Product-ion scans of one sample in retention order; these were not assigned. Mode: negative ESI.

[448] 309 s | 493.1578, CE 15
strong (>30%): 149.059 219.136 285.106 286.110
medium (5-30%): 113.021 121.067 150.064 175.021 182.074 194.120 206.848 220.136 220.832 225.075 230.957 243.140 263.125 271.094 274.871 277.975 285.346 290.971 293.146 312.833 319.072 320.154 326.811 363.820 367.135 379.853 418.103 425.055 425.168 447.156 448.165 475.976

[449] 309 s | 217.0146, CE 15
strong (>30%): 137.059
medium (5-30%): 73.028 122.036 136.052 136.935 138.062 157.089 159.045 173.057 201.052 201.086 217.015
weak (<5%): 122.041 133.031 146.061 175.074

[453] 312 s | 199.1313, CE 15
strong (>30%): 155.293 166.866
medium (5-30%): 93.907

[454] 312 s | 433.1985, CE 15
strong (>30%): 257.172 258.172 321.227
medium (5-30%): 83.051 96.015 113.020 113.026 115.002 123.046 153.105 169.123 174.957 193.045 193.910 195.067 199.135 214.907 215.089 221.249 238.151 256.151 256.237 256.885 257.076 261.073 280.792 283.056 291.055 303.838 355.084 361.149 371.167 387.019 389.020 413.903 418.027

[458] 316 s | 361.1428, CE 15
strong (>30%): 114.055 139.109 229.142 239.058 315.175 345.192 361.142
medium (5-30%): 115.940 115.950 125.024 135.043 135.945 147.904 148.047 162.870 174.861 175.035 177.996 186.050 195.060 208.984 245.866 253.188 271.200 295.026 298.787 319.016

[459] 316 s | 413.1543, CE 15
strong (>30%): 413.155
weak (<5%): 79.958 96.959 107.052 130.965 152.996 187.005 199.092 232.888 288.095 290.319 311.092 326.795 339.125 345.145 348.118 351.158 372.227 388.295 395.145 398.124 398.354 403.784

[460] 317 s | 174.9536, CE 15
strong (>30%): 79.947 146.961 148.956 160.891

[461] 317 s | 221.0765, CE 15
strong (>30%): 123.070 131.896 135.080 136.084 168.857 177.050 203.069

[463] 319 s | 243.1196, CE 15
strong (>30%): 199.132 200.785
medium (5-30%): 54.028 60.940 66.962 90.125 95.888 116.021 134.983 141.877 143.071 144.072 156.102 160.036 166.057 173.057 174.954 185.115 196.141 198.159 200.138 201.078 206.154 209.996 214.058 231.115 240.301

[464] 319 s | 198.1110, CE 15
strong (>30%): 130.086 143.068 152.070 155.105 155.110 156.101

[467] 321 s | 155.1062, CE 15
strong (>30%): 78.202

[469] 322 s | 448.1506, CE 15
strong (>30%): 272.125
medium (5-30%): 159.042 271.187 273.128
weak (<5%): 87.008 113.022 115.002 130.023 137.023 140.158 145.026 146.037 151.061 174.957 186.110 187.038 202.876 212.172 228.096 228.101 230.110 231.119 243.900 253.185 255.155 271.167 273.069 274.129 361.406 365.415 377.656 380.113 390.687 399.652 437.918 448.151

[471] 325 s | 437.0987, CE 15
strong (>30%): 261.072
medium (5-30%): 99.008 105.071 113.024 135.043 145.065 160.049 171.079 173.059 189.055 189.088 190.058 199.076 201.078 215.068 217.084 262.078 437.102
weak (<5%): 87.008 95.017 101.024 118.042 119.047 145.032 147.043 156.049 174.951 175.018 189.094 201.050 201.057 218.128 247.776 261.767 262.116 289.095

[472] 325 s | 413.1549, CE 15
strong (>30%): 265.056 347.184 413.152
medium (5-30%): 108.008 113.024 148.900 173.056 187.007 188.003 230.049 236.105 237.146 239.160 255.053 258.924 262.789 269.041 271.052 273.090 273.167 283.837 286.114 302.964 304.819 325.114 360.811 409.448

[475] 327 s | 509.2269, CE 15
strong (>30%): 333.201
medium (5-30%): 113.024 334.203 509.230
weak (<5%): 85.029 95.012 117.018 130.964 135.041 145.928 148.898 154.996 166.909 173.075 174.954 221.079 246.309 251.044 251.168 262.021 272.298 292.276 300.353 304.074 319.080 323.319 335.183 335.207 425.090 443.187 449.056 459.653 475.421 477.424 501.484 502.086

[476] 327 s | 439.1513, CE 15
strong (>30%): 99.007 113.023 149.061 218.129 219.135 439.151
medium (5-30%): 80.965 85.064 141.111 146.130 148.082 157.011 159.042 163.076 166.906 175.024 179.069 188.083 189.091 192.077 202.083 221.078 226.928 241.159 244.838 256.056 263.115 263.124 264.150 264.158 277.137 289.835 371.834 372.083 372.236 374.996

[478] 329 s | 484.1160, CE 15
strong (>30%): 272.120 272.126 484.113
medium (5-30%): 86.033 100.932 156.956 159.044 198.105 199.094 200.113 203.066 210.992 213.109 235.024 236.744 239.057 249.104 254.024 273.131 279.866 283.043 297.041 299.040 302.962 307.092 308.090 308.097 309.129 319.188 395.004 400.133 404.155 416.160 417.066 423.262 463.712

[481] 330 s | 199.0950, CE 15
strong (>30%): 50.980 60.956 85.938 97.919 105.047 109.064 116.053 118.009 127.108 142.114 142.902 147.010 155.108 158.075 166.866 171.148 181.084 188.019

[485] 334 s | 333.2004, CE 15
strong (>30%): 162.020 188.043 200.033 207.856 225.076 225.866 256.095
medium (5-30%): 92.015 127.050 151.906 153.038 159.047 160.052 243.876 244.877 247.032 253.047 261.158 271.132 272.704 292.157 313.831

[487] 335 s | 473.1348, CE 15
strong (>30%): 253.121 297.108 298.110 473.134
medium (5-30%): 54.987 95.013 107.050 113.025 189.054 254.129 469.868
weak (<5%): 85.029 101.024 106.040 111.006 121.068 131.049 133.064 144.057 175.021 190.059 233.030 251.104 254.120 283.206 297.070 299.071 325.745 343.110 377.857 385.970 405.011 408.069 455.121 461.501 471.023

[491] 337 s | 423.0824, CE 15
strong (>30%): 99.007 113.023 131.037 138.055 148.900 151.921 179.108 183.101 194.905 200.877 200.911 204.105 206.127 207.125 219.061 219.080 227.058 231.057 236.017 246.282 247.091 249.109 250.836 285.137 286.038 289.045 289.102 314.101 321.162 331.693 355.098 356.276 356.831 358.161 376.094 379.204

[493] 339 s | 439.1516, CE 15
strong (>30%): 149.059 218.128 219.136 439.152
medium (5-30%): 85.029 113.024 150.066 204.113 220.140 262.118 263.125 421.141
weak (<5%): 71.013 75.008 86.032 87.008 95.013 99.008 103.003 114.027 117.019 121.066 129.018 136.052 151.075 157.010 162.066 175.022 202.097 203.105 205.118 221.143 264.124 264.130 377.150 378.158

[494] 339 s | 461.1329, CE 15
strong (>30%): 149.059 461.132
medium (5-30%): 218.128 285.106
weak (<5%): 85.029 97.028 111.008 113.024 121.064 136.052 150.063 151.067 159.028 163.075 189.054 197.007 203.104 216.112 219.127 219.135 220.145 245.079 262.117 263.123 264.128 270.085 284.098 286.110 325.082 325.098 337.139 381.125 401.117 443.127

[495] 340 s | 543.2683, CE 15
strong (>30%): 543.268
weak (<5%): 85.029 113.023 425.246 461.134 525.256

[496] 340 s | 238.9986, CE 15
strong (>30%): 142.065 148.052 159.044
medium (5-30%): 100.002 130.963 140.051 148.900 158.035 160.048 161.058 168.052 195.120 207.096 223.131
weak (<5%): 102.848 121.029 140.057 159.844 162.063 179.136 183.045 238.998

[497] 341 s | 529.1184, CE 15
strong (>30%): 461.131 462.137
medium (5-30%): 149.060 285.107
weak (<5%): 93.035 103.003 113.026 136.053 155.072 161.058 186.930 203.961 218.130 219.136 220.062 247.056 259.135 262.117 265.101 281.042 284.092 284.125 285.061 286.111 295.785 353.099 374.009 412.965 439.151 443.123 453.059 462.261 463.135 463.147 477.463 484.201

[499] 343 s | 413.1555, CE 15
strong (>30%): 413.156
weak (<5%): 96.957 96.962 187.004 237.109 299.091 311.089 325.106 333.201 347.166 395.149

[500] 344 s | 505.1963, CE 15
strong (>30%): 505.197
medium (5-30%): 134.912 459.117
weak (<5%): 71.012 113.025 139.055 157.011 203.104 216.972 221.076 227.029 233.857 255.031 263.091 267.095 283.097 295.147 302.963 311.153 313.157 323.169 325.066 331.189 336.189 347.404 360.839 387.010 391.133 438.256 445.183 458.042 459.092 461.112 461.130 462.126 487.191

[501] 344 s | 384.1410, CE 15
strong (>30%): 220.061 384.140
medium (5-30%): 85.029 95.013 99.005 111.008 112.985 113.023 124.014 173.985 208.067 209.115 221.059 222.060 243.871 243.881 256.232 303.244 304.081 304.152 319.187
weak (<5%): 89.024 114.026 124.005 141.814 163.006 166.130 221.065 222.055 250.984 261.182 281.067 285.833 303.194 338.024 369.122

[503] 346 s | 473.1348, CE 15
strong (>30%): 100.932 113.024 136.040 200.879 253.123 297.112 456.154
medium (5-30%): 59.012 113.937 114.969 174.952 175.023 184.051 184.892 189.054 221.078 223.032 241.013 255.112 265.013 267.060 269.013 274.076 299.084 301.074 308.156 333.053 336.989 337.862 361.157 406.117 406.178 413.149 419.033 429.261 431.178

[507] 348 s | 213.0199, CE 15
strong (>30%): 133.065 134.069
medium (5-30%): 91.055 93.032 99.924 116.927 117.109 130.042 135.080 137.058 184.051 213.020

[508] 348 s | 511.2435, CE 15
strong (>30%): 335.216 336.218
medium (5-30%): 131.090 151.080 175.023 192.076 201.898 205.049 238.059 243.091 247.063 247.087 259.175 259.187 275.099 284.981 291.132 297.040 299.087 321.071 323.128 336.224 337.167 351.140 357.054 377.021 383.150 399.199 399.810 431.020 443.187 447.188 465.987 467.164 467.206 497.187

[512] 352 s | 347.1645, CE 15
strong (>30%): 113.024 347.166
medium (5-30%): 85.028 137.097 138.100 153.127 154.026 155.109 171.081 187.076 244.105 271.145 285.154
weak (<5%): 85.038 102.951 136.088 155.102 156.108 161.061 185.172 186.241 190.063 212.046 221.040 233.816 234.975 241.811 242.102 259.074 261.886 262.231 267.120 303.013 304.044 305.007 319.184

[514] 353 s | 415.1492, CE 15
strong (>30%): 93.033 113.022 145.061 211.037 225.055 243.097 305.094 347.165 350.198
medium (5-30%): 59.014 110.037 124.020 135.046 135.094 145.027 155.067 158.037 185.117 192.045 197.061 197.074 208.865 213.068 234.118 242.058 245.165 261.109 264.980 269.698 283.046 286.839 302.076 303.845 346.974 349.193 353.171

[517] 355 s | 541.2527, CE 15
strong (>30%): 541.253
weak (<5%): 75.007 113.023 275.198 335.220 423.226 523.243

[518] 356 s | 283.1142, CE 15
strong (>30%): 239.125
medium (5-30%): 149.908 151.111 195.138 221.118 240.129
weak (<5%): 80.027 81.034 83.050 106.064 113.061 115.057 125.097 130.088 131.895 132.906 134.036 137.095 140.116 143.048 149.100 149.903 150.908 154.121 158.055 161.176 163.073 174.090 198.109 207.061 211.037 211.093 221.162 242.136 243.157 280.008

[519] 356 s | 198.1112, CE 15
strong (>30%): 74.024 79.019 141.035 144.055 183.044 184.014 198.112

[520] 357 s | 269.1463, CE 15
strong (>30%): 141.031 145.056 145.059 158.885 174.029 194.890 209.150 210.174 211.078
medium (5-30%): 137.097 149.021 154.948 235.874

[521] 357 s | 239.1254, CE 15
strong (>30%): 86.975 96.132 113.096 144.059 152.105 153.111 159.045 161.089 161.892 185.060 195.139 197.025 215.069 220.853 222.857 228.040
medium (5-30%): 143.049 149.907 161.056 209.094 224.026

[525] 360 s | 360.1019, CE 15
strong (>30%): 145.097 184.075
medium (5-30%): 66.033 67.990 78.033 102.985 106.980 113.023 121.027 122.037 141.992 162.018 163.074 165.992 169.028 171.078 178.096 183.106 185.078 185.113 185.998 186.123 200.040 230.112 234.079 240.052 246.072 273.136 273.877 284.126 292.118 299.055 303.141 315.171 316.174 317.169

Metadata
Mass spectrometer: Waters SYNAPT G2-S
